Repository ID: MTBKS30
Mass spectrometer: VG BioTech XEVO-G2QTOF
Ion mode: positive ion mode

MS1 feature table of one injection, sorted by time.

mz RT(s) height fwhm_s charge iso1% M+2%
773.215 206 2.6e2 15 - - -
158.956 206 1.8e2 5 - - -
655.245 206 1.1e2 15 - - -
151.074 207 5.0e2 9 - - -
165.091 207 3.7e2 8 - - -
165.051 207 2.7e2 15 - - -
193.158 207 1.4e2 9 - - -
95.086 208 7.4e2 6 - - -
147.115 208 6.9e2 10 - - -
389.214 208 6.4e2 7 - - -
119.085 208 6.4e2 8 - - -
440.115 208 3.9e2 8 - - -
121.101 208 2.1e2 15 - - -
211.127 208 1.4e2 10 - - -
137.095 210 7.5e2 6 - - -
756.332 210 5.4e2 6 - - -
388.195 210 4.8e2 7 - - -
549.256 210 3.2e2 15 - - -
153.091 210 1.8e2 13 - - -
471.269 210 1.5e2 11 - - -
107.085 211 3.0e2 14 - - -
127.113 211 2.1e2 17 - - -
158.961 212 4.8e2 15 - - -
590.277 212 4.6e2 10 - - -
625.291 212 4.3e2 11 - - -
704.267 212 2.2e2 15 - - -
143.104 212 1.2e2 9 - - -
590.288 213 4.2e2 8 - - -
167.108 213 2.6e2 8 - - -
249.112 213 2.3e2 12 - - -
480.161 213 1.5e2 6 - - -
127.038 214 4.8e2 6 - - -
919.246 214 4.6e2 7 1 46 -
145.048 214 3.2e2 12 - - -
569.194 214 2.9e2 10 - - -
474.193 214 1.7e2 8 - - -
428.252 214 1.6e2 8 - - -
627.153 216 7.5e2 8 - - -
97.028 216 3.8e2 5 - - -
465.178 216 2.1e2 7 - - -
183.100 216 1.4e2 7 - - -
155.106 218 4.9e2 7 - - -
771.350 218 3.0e2 9 - - -
439.202 218 2.9e2 5 - - -
963.262 218 2.6e2 6 - - -
443.175 218 2.1e2 13 - - -
209.117 218 1.9e2 13 - - -
195.138 218 1.4e2 19 - - -
592.302 218 4.0e2 2 - - -
195.065 218 3.9e2 10 - - -
438.200 218 3.8e2 6 - - -
427.176 218 3.5e2 5 - - -
377.113 218 3.3e2 3 - - -
243.159 218 2.2e2 8 - - -
199.132 218 1.8e2 8 - - -
331.132 218 1.3e2 10 - - -
219.175 219 3.8e2 7 - - -
353.198 219 2.9e2 10 - - -
141.092 219 2.1e2 3 - - -
549.269 219 1.8e2 9 - - -
111.021 219 1.4e2 18 - - -
391.078 219 5.6e2 3 - - -
479.176 219 4.9e2 2 - - -
130.966 219 3.3e2 5 - - -
476.202 219 2.7e2 4 - - -
688.268 219 2.7e2 2 - - -
110.021 219 2.3e2 14 - - -
584.225 219 1.9e2 4 - - -
153.125 219 1.8e2 5 - - -
293.101 220 7.6e2 13 - - -
506.197 220 7.1e2 3 - - -
506.163 220 2.6e2 9 - - -
201.159 220 2.4e2 3 - - -
826.345 220 2.3e2 7 - - -
343.080 220 2.2e2 3 - - -
381.124 220 2.2e2 4 - - -
182.085 220 1.8e2 9 - - -
826.371 220 1.6e2 3 - - -
201.170 220 1.5e2 5 - - -
551.189 220 7.4e2 3 - - -
307.133 220 5.9e2 3 - - -
171.138 220 4.1e2 4 - - -
181.127 220 2.5e2 3 - - -
608.303 220 2.5e2 7 - - -
373.126 220 2.5e2 7 - - -
163.109 220 2.0e2 7 - - -
770.314 221 5.7e2 7 - - -
592.286 221 3.3e2 3 - - -
183.139 221 2.6e2 3 - - -
333.186 221 2.4e2 3 - - -
389.131 221 1.7e2 7 - - -
552.261 222 2.6e2 8 - - -
757.223 222 1.4e2 8 - - -
770.352 222 5.0e2 6 - - -
456.129 222 3.4e2 5 - - -
456.153 222 3.2e2 5 - - -
162.055 222 3.1e2 3 - - -
401.153 222 1.6e2 3 - - -
123.115 222 1.5e2 5 - - -
389.217 223 7.4e2 5 - - -
181.122 223 5.0e2 7 - - -
843.265 223 4.1e2 5 - - -
503.260 223 2.6e2 11 - - -
403.113 223 1.5e2 4 - - -
599.223 224 7.6e2 6 - - -
755.329 224 5.9e2 8 - - -
519.238 224 1.7e2 6 - - -
755.376 224 1.5e2 6 - - -
107.085 226 2.0e2 9 - - -
341.155 226 1.1e2 8 - - -
842.295 227 7.6e2 7 - - -
434.144 227 7.2e2 9 - - -
211.133 227 6.9e2 11 - - -
217.071 227 6.6e2 4 - - -
549.263 227 6.4e2 7 - - -
137.095 227 5.7e2 8 - - -
145.045 227 5.3e2 11 - - -
366.136 227 5.2e2 8 - - -
325.115 227 4.8e2 6 - - -
209.117 227 4.0e2 10 - - -
641.182 227 1.1e2 12 - - -
155.108 228 3.8e2 9 - - -
205.084 228 2.9e2 7 - - -
193.123 228 2.6e2 8 - - -
1020.489 229 4.9e2 7 - - -
565.197 229 1.2e2 8 - - -
604.265 230 5.6e2 12 - - -
153.127 230 3.2e2 5 - - -
642.289 230 2.8e2 4 - - -
576.274 230 2.7e2 11 - - -
135.117 231 5.2e2 8 - - -
855.333 231 5.0e2 8 - - -
387.192 231 2.3e2 7 - - -
773.212 231 1.2e2 8 - - -
640.272 233 2.8e2 11 - - -
640.294 233 2.1e2 7 - - -
182.081 235 5.7e2 9 - - -
626.310 235 5.3e2 18 - - -
208.136 235 3.8e2 15 - - -
1020.461 235 2.5e2 9 - - -
370.182 235 2.0e2 8 - - -
949.266 236 5.6e2 5 - - -
601.219 236 2.7e2 22 - - -
502.260 237 3.2e2 6 - - -
600.230 237 3.1e2 11 - - -
504.198 237 2.8e2 12 - - -
465.223 237 2.5e2 7 - - -
590.258 237 1.6e2 10 - - -
453.245 237 1.4e2 23 - - -
417.157 239 7.0e2 7 - - -
363.153 239 5.9e2 6 - - -
533.265 239 5.7e2 6 - - -
371.202 239 5.0e2 14 - - -
453.263 239 4.6e2 8 - - -
519.250 239 3.6e2 14 - - -
402.173 239 2.4e2 11 - - -
267.172 239 1.8e2 10 - - -
169.088 241 6.7e2 10 - - -
135.120 241 2.7e2 6 - - -
111.020 241 2.5e2 15 - - -
435.160 241 2.5e2 13 - - -
521.265 241 1.4e2 6 - - -
594.265 241 1.3e2 7 - - -
811.342 242 5.4e2 3 - - -
387.202 242 4.6e2 9 1 30 -
325.142 242 2.8e2 6 - - -
688.256 242 2.7e2 9 - - -
487.259 242 2.0e2 10 - - -
337.234 242 1.5e2 9 - - -
579.202 242 6.8e2 7 - - -
623.276 242 2.6e2 5 - - -
471.283 242 2.0e2 10 - - -
471.268 242 1.9e2 11 - - -
265.146 243 1.9e2 6 - - -
193.123 243 1.7e2 8 - - -
163.074 243 1.3e2 15 - - -
590.276 244 5.4e2 9 - - -
473.204 244 3.5e2 10 - - -
207.065 244 3.2e2 7 - - -
151.078 244 2.6e2 8 - - -
457.200 244 1.9e2 11 - - -
130.966 244 1.7e2 12 - - -
718.265 244 1.3e2 10 - - -
125.094 244 1.2e2 16 - - -
173.131 245 6.9e2 6 - - -
253.144 245 5.8e2 8 - - -
137.094 245 5.5e2 9 - - -
551.232 245 4.2e2 7 - - -
169.082 245 3.2e2 10 - - -
501.237 245 1.9e2 8 - - -
435.259 245 1.4e2 8 - - -
434.274 246 6.9e2 6 - - -
137.097 246 5.2e2 10 - - -
642.289 246 3.1e2 8 - - -
735.311 246 2.5e2 8 - - -
85.028 246 2.4e2 23 - - -
135.116 246 1.1e2 8 - - -
625.284 249 7.1e2 9 - - -
133.101 249 5.8e2 9 - - -
233.118 249 2.7e2 11 - - -
609.283 249 2.0e2 11 - - -
473.208 250 2.5e2 14 - - -
627.296 250 2.3e2 8 - - -
541.359 252 3.6e2 12 - - -
219.177 252 2.4e2 15 - - -
109.100 252 2.2e2 15 - - -
283.170 254 4.8e2 20 - - -
301.183 254 3.2e2 11 - - -
519.263 254 3.1e2 13 - - -
450.237 254 3.0e2 11 - - -
535.282 254 2.6e2 13 - - -
135.118 254 2.2e2 19 - - -
253.178 254 1.6e2 12 - - -
665.208 256 6.6e2 10 - - -
459.309 256 6.3e2 7 - - -
604.346 256 4.7e2 15 - - -
1103.492 256 3.5e2 8 - - -
121.064 256 2.0e2 12 - - -
505.248 258 6.0e2 10 - - -
225.151 258 4.3e2 10 - - -
1170.409 258 2.6e2 8 - - -
455.270 258 2.3e2 9 - - -
449.229 258 2.3e2 15 - - -
388.197 258 1.6e2 9 - - -
235.166 258 1.4e2 18 - - -
453.268 259 7.2e2 11 - - -
1186.383 259 5.1e2 13 - - -
221.156 259 2.4e2 23 - - -
435.265 259 2.0e2 6 - - -
468.238 259 2.0e2 12 - - -
425.307 259 1.5e2 13 - - -
503.268 260 6.4e2 7 - - -
267.174 260 6.1e2 9 - - -
236.145 260 4.4e2 8 - - -
406.200 260 4.3e2 10 - - -
435.250 260 4.3e2 12 - - -
471.275 260 3.1e2 9 - - -
167.105 260 2.1e2 42 - - -
235.171 260 2.1e2 13 - - -
566.334 260 1.9e2 12 - - -
413.178 260 1.9e2 12 - - -
597.190 260 1.8e2 12 - - -
601.229 260 1.5e2 11 - - -
475.193 260 1.3e2 9 - - -
327.232 261 6.1e2 6 - - -
137.096 261 5.2e2 9 - - -
305.249 261 3.2e2 9 - - -
149.132 261 3.1e2 11 - - -
422.198 261 3.0e2 8 - - -
405.288 261 3.0e2 7 - - -
227.164 261 2.8e2 19 - - -
195.137 261 1.5e2 15 - - -
247.170 261 1.4e2 18 - - -
592.208 264 5.0e2 6 - - -
473.203 264 5.0e2 8 - - -
611.167 264 3.8e2 11 - - -
564.319 264 2.5e2 8 - - -
127.041 264 2.2e2 11 - - -
775.273 264 2.2e2 10 - - -
147.119 264 2.1e2 14 - - -
623.267 264 2.0e2 24 - - -
110.019 264 1.8e2 28 - - -
239.185 265 4.4e2 10 - - -
457.289 265 3.2e2 12 - - -
736.346 265 2.4e2 9 - - -
111.020 265 2.3e2 18 - - -
231.051 265 2.3e2 15 - - -
533.262 265 1.8e2 8 - - -
475.304 265 1.8e2 13 - - -
161.132 265 1.7e2 17 - - -
721.323 265 1.3e2 12 - - -
368.162 266 5.8e2 3 - - -
192.146 266 5.5e2 6 - - -
107.084 266 1.4e2 15 - - -
843.433 267 6.7e2 3 - - -
604.264 267 6.3e2 9 - - -
936.266 267 5.1e2 5 - - -
163.148 267 4.6e2 4 - - -
147.115 267 3.2e2 30 - - -
637.357 267 2.0e2 5 - - -
455.184 267 1.7e2 22 - - -
158.961 268 4.7e2 8 - - -
612.307 268 4.4e2 9 - - -
195.062 268 4.3e2 9 - - -
469.262 268 3.1e2 13 - - -
455.283 268 2.7e2 10 - - -
517.318 268 1.7e2 8 - - -
107.087 268 1.6e2 11 - - -
439.278 269 4.2e2 11 - - -
565.207 269 4.0e2 11 - - -
405.278 269 2.3e2 9 - - -
638.263 269 1.8e2 10 - - -
365.141 270 4.9e2 18 - - -
565.197 270 2.7e2 20 - - -
130.965 270 1.7e2 12 - - -
469.255 273 4.0e2 33 - - -
165.127 273 3.7e2 5 - - -
123.116 273 2.7e2 10 - - -
401.161 274 6.5e2 14 - - -
757.351 274 4.5e2 13 - - -
567.243 274 4.3e2 8 - - -
811.346 274 3.8e2 8 - - -
467.246 274 2.7e2 15 - - -
465.218 274 2.4e2 8 - - -
413.181 274 2.2e2 14 - - -
585.213 274 1.7e2 11 - - -
547.200 276 6.0e2 8 - - -
549.208 276 5.5e2 10 - - -
125.060 276 2.9e2 15 - - -
433.239 276 2.8e2 14 - - -
283.166 277 6.7e2 12 - - -
1209.534 277 2.8e2 8 - - -
487.265 280 5.1e2 16 - - -
217.082 280 3.0e2 9 - - -
1046.470 280 2.7e2 19 - - -
1196.531 280 2.1e2 19 - - -
407.258 282 5.3e2 8 - - -
503.259 282 4.3e2 24 - - -
213.185 282 3.3e2 17 - - -
207.066 282 3.3e2 19 - - -
577.257 282 2.6e2 14 - - -
143.068 282 2.0e2 11 - - -
483.240 282 1.8e2 16 - - -
1065.474 284 7.4e2 11 - - -
1211.522 284 5.1e2 12 - - -
549.228 284 4.8e2 8 - - -
231.046 284 2.4e2 16 - - -
441.261 284 1.9e2 12 - - -
165.124 284 1.6e2 15 - - -
1097.475 285 6.0e2 11 - - -
781.348 285 4.9e2 9 - - -
107.085 285 2.7e2 15 - - -
177.166 285 2.6e2 15 - - -
601.231 285 2.6e2 8 - - -
1065.513 285 2.2e2 11 - - -
613.303 288 5.4e2 6 - - -
723.355 288 4.7e2 11 - - -
195.066 288 4.0e2 15 - - -
801.427 288 2.4e2 16 - - -
564.251 289 6.3e2 14 - - -
271.200 289 3.4e2 11 - - -
170.089 289 3.3e2 30 - - -
111.019 289 2.0e2 10 - - -
233.151 289 1.4e2 11 - - -
622.356 291 3.0e2 23 - - -
739.358 293 7.8e2 9 - - -
231.053 293 6.3e2 14 - - -
574.276 293 3.8e2 19 - - -
565.218 295 6.8e2 9 - - -
311.240 295 6.6e2 7 - - -
467.249 295 6.5e2 9 - - -
622.272 295 4.7e2 15 - - -
449.231 295 3.8e2 12 - - -
408.304 295 3.7e2 15 - - -
121.100 295 3.1e2 29 - - -
127.038 297 6.8e2 24 - - -
563.256 297 6.1e2 7 - - -
287.198 297 3.7e2 14 - - -
469.214 297 2.7e2 13 - - -
647.389 297 1.9e2 8 - - -
223.131 297 1.7e2 18 - - -
221.154 297 1.7e2 21 - - -
501.168 297 1.6e2 10 - - -
501.152 297 1.3e2 15 - - -
455.278 298 5.8e2 21 - - -
485.257 298 5.1e2 12 - - -
267.175 298 4.5e2 11 - - -
406.275 298 4.4e2 13 - - -
145.050 298 4.2e2 26 - - -
557.269 298 3.9e2 13 - - -
299.197 298 3.6e2 15 - - -
427.318 298 3.0e2 27 - - -
153.126 298 1.7e2 28 - - -
269.188 300 5.3e2 13 - - -
125.096 300 4.5e2 9 - - -
781.377 300 3.6e2 11 - - -
756.344 303 7.0e2 11 - - -
109.028 303 2.8e2 9 - - -
541.261 303 2.1e2 16 - - -
422.278 303 2.1e2 15 - - -
639.373 304 6.2e2 10 - - -
451.250 304 3.1e2 20 - - -
253.194 306 5.2e2 10 - - -
158.961 306 3.6e2 7 - - -
149.131 306 2.8e2 35 - - -
815.317 306 1.6e2 12 - - -
575.295 307 7.4e2 10 - - -
557.260 307 4.6e2 6 - - -
111.020 307 3.6e2 8 - - -
219.173 307 3.5e2 14 - - -
860.316 307 2.8e2 17 - - -
275.199 307 2.2e2 8 - - -
475.311 307 1.8e2 7 - - -
487.164 307 1.4e2 13 - - -
437.266 309 6.0e2 16 - - -
830.301 309 6.0e2 13 1 46 -
537.236 309 5.6e2 9 - - -
267.212 309 5.3e2 8 - - -
207.064 309 5.1e2 8 - - -
501.320 309 3.9e2 5 - - -
